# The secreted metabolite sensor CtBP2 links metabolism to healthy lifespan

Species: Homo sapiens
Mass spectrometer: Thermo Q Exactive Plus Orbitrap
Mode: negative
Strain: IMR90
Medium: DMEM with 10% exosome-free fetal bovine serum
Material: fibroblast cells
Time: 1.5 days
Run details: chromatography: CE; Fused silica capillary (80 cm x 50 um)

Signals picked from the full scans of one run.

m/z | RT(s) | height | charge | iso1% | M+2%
78.959 | 539 | 5.1e5 | - | - | -
96.970 | 539 | 7.8e5 | - | - | -
96.969 | 540 | 8.3e5 | - | - | -
78.959 | 540 | 5.4e5 | - | - | -
78.959 | 543 | 4.8e5 | - | - | -
96.970 | 544 | 8.4e5 | - | - | -
78.959 | 547 | 5.5e5 | - | - | -
78.959 | 548 | 5.3e5 | - | - | -
96.969 | 549 | 8.5e5 | - | - | -
78.959 | 551 | 5.1e5 | - | - | -
96.969 | 554 | 8.7e5 | - | - | -
78.959 | 555 | 5.0e5 | - | - | -
89.024 | 557 | 1.2e6 | - | - | -
89.024 | 558 | 1.6e6 | - | - | -
78.959 | 558 | 5.8e5 | - | - | -
89.024 | 559 | 3.1e6 | - | - | -
96.969 | 559 | 9.5e5 | - | - | -
89.024 | 560 | 4.0e6 | 1 | 0 | 1
89.024 | 561 | 6.4e6 | 1 | 0 | 1
89.024 | 563 | 5.9e6 | 1 | 0 | -
426.022 | 563 | 2.6e6 | 1 | 11 | 2
78.959 | 563 | 6.1e5 | - | - | -
523.999 | 563 | 5.3e5 | 1 | 11 | 3
346.055 | 563 | 3.7e5 | 1 | 10 | -
96.970 | 564 | 8.7e5 | - | - | -
96.970 | 564 | 8.1e5 | - | - | -
78.959 | 567 | 5.2e5 | - | - | -
96.969 | 568 | 8.5e5 | - | - | -
78.959 | 568 | 5.4e5 | - | - | -
579.027 | 570 | 6.8e5 | 1 | 17 | 5
78.959 | 572 | 5.4e5 | - | - | -
96.970 | 573 | 8.6e5 | - | - | -
78.959 | 573 | 5.3e5 | - | - | -
78.959 | 575 | 5.2e5 | - | - | -
96.970 | 577 | 9.0e5 | - | - | -
78.959 | 577 | 5.7e5 | 1 | 0 | -
78.959 | 578 | 5.3e5 | 1 | 0 | -
78.959 | 580 | 5.3e5 | - | - | -
78.959 | 581 | 6.2e5 | - | - | -
96.969 | 582 | 8.6e5 | - | - | -
78.959 | 585 | 7.7e5 | - | - | -
78.959 | 586 | 8.5e5 | - | - | -
521.983 | 587 | 1.6e6 | 1 | 11 | 3
619.960 | 587 | 4.3e5 | 1 | 11 | 3
442.017 | 587 | 8.1e5 | 1 | 11 | 2
78.959 | 588 | 8.4e5 | - | - | -
96.969 | 590 | 8.4e5 | - | - | -
96.969 | 595 | 9.1e5 | - | - | -
78.959 | 597 | 7.0e5 | - | - | -
402.994 | 597 | 3.5e5 | 1 | 9 | 2
505.988 | 603 | 9.0e6 | 1 | 11 | 3
426.022 | 603 | 3.9e6 | 1 | 11 | 2
1012.984 | 603 | 4.6e5 | 1 | 28 | 5
252.490 | 604 | 2.7e6 | 1 | 3 | -
78.959 | 604 | 1.8e6 | - | - | -
603.965 | 605 | 1.3e6 | - | - | -
96.969 | 605 | 7.6e5 | - | - | -
96.969 | 606 | 8.7e5 | - | - | -
96.969 | 607 | 9.1e5 | - | - | -
96.969 | 608 | 7.5e5 | - | - | -
78.959 | 609 | 5.4e5 | - | - | -
78.959 | 610 | 7.1e5 | - | - | -
96.969 | 611 | 8.9e5 | - | - | -
78.959 | 613 | 5.7e5 | - | - | -
96.969 | 614 | 8.7e5 | - | - | -
78.959 | 615 | 5.8e5 | - | - | -
78.959 | 617 | 5.6e5 | - | - | -
78.959 | 618 | 5.6e5 | - | - | -
96.969 | 619 | 8.1e5 | - | - | -
96.969 | 624 | 8.4e5 | - | - | -
96.969 | 625 | 7.8e5 | - | - | -
78.959 | 626 | 8.6e5 | - | - | -
96.969 | 626 | 8.9e5 | - | - | -
481.977 | 630 | 1.0e6 | 1 | 9 | 3
402.010 | 630 | 5.2e5 | 1 | 11 | 3
308.005 | 630 | 3.8e5 | 1 | 5 | 3
210.028 | 631 | 2.3e6 | 1 | 4 | 1
78.959 | 631 | 1.4e6 | - | - | -
421.064 | 631 | 1.1e6 | 1 | 9 | 2
519.040 | 631 | 4.5e5 | 1 | 9 | 3
96.969 | 637 | 7.3e5 | - | - | -
482.961 | 638 | 3.7e6 | 1 | 9 | 3
402.994 | 638 | 1.4e6 | 1 | 11 | 3
580.937 | 638 | 8.2e5 | 1 | 9 | 4
240.977 | 638 | 7.1e5 | 1 | 3 | -
96.969 | 640 | 9.6e5 | 1 | 0 | -
96.969 | 643 | 8.7e5 | - | - | -
78.959 | 643 | 5.9e5 | - | - | -
78.959 | 645 | 6.4e5 | - | - | -
96.969 | 646 | 8.7e5 | - | - | -
78.959 | 646 | 5.4e5 | - | - | -
96.969 | 647 | 9.4e5 | - | - | -
96.969 | 648 | 8.9e5 | - | - | -
78.959 | 650 | 6.2e5 | - | - | -
78.959 | 653 | 6.1e5 | - | - | -
96.969 | 659 | 9.9e5 | - | - | -
96.969 | 661 | 8.6e5 | - | - | -
78.959 | 661 | 6.4e5 | - | - | -
78.959 | 663 | 5.4e5 | - | - | -
96.969 | 664 | 9.1e5 | - | - | -
